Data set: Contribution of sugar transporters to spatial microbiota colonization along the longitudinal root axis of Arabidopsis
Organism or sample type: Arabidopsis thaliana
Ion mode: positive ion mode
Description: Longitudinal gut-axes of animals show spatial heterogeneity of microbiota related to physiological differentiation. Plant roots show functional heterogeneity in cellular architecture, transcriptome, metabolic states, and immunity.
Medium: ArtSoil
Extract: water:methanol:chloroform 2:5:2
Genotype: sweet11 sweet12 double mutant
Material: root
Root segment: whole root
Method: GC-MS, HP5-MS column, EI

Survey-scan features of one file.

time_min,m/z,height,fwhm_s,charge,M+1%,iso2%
5.11,176.1,9.1e4,1,1,17,-
5.11,146.1,5.7e4,1,-,-,-
5.12,171.1,8.7e5,1,1,18,8
5.12,78.0,6.5e4,2,-,-,-
5.12,186.1,5.4e4,1,1,18,9
5.12,155.0,2.6e4,1,1,19,-
5.12,64.1,2.4e4,1,1,12,-
5.13,151.0,2.6e5,1,1,15,8
5.13,258.0,6.0e4,1,1,18,10
5.13,204.1,5.4e4,1,1,20,9
5.13,131.0,4.9e4,2,-,-,-
5.13,110.0,4.4e4,2,1,15,-
5.13,66.0,3.1e4,2,-,-,-
5.13,135.0,2.1e4,2,-,-,-
5.31,184.0,2.6e5,1,1,11,4
5.31,77.0,2.2e5,2,-,-,-
5.31,134.0,2.1e5,1,1,10,4
5.31,103.0,4.7e4,1,-,-,-
5.31,143.0,3.3e4,1,-,-,-
5.31,140.0,2.3e4,1,1,7,-
5.32,214.0,1.3e5,1,1,12,-
5.32,229.1,5.4e4,1,1,12,-
5.34,73.1,4.1e5,2,1,10,-
5.34,200.0,4.0e5,1,1,12,4
5.34,108.0,5.0e4,1,1,10,-
5.34,89.0,4.7e4,1,-,-,-
5.34,88.0,3.3e4,1,-,-,-
5.34,80.0,2.8e4,1,-,-,-
5.35,199.0,3.6e4,1,-,-,-
5.37,191.1,4.6e4,1,1,19,9
5.37,103.0,3.2e4,1,-,-,-
5.37,66.0,2.0e4,2,-,-,-
5.39,281.0,9.5e4,1,1,29,17
5.39,263.1,2.5e4,1,1,28,-
5.39,221.1,9.7e4,1,1,23,13
5.45,132.1,2.6e4,1,-,-,-
5.56,113.0,3.5e4,1,1,13,-
5.62,281.0,3.3e4,1,1,32,19
5.79,102.1,3.8e4,4,-,-,-
5.84,175.1,2.0e4,1,1,15,6
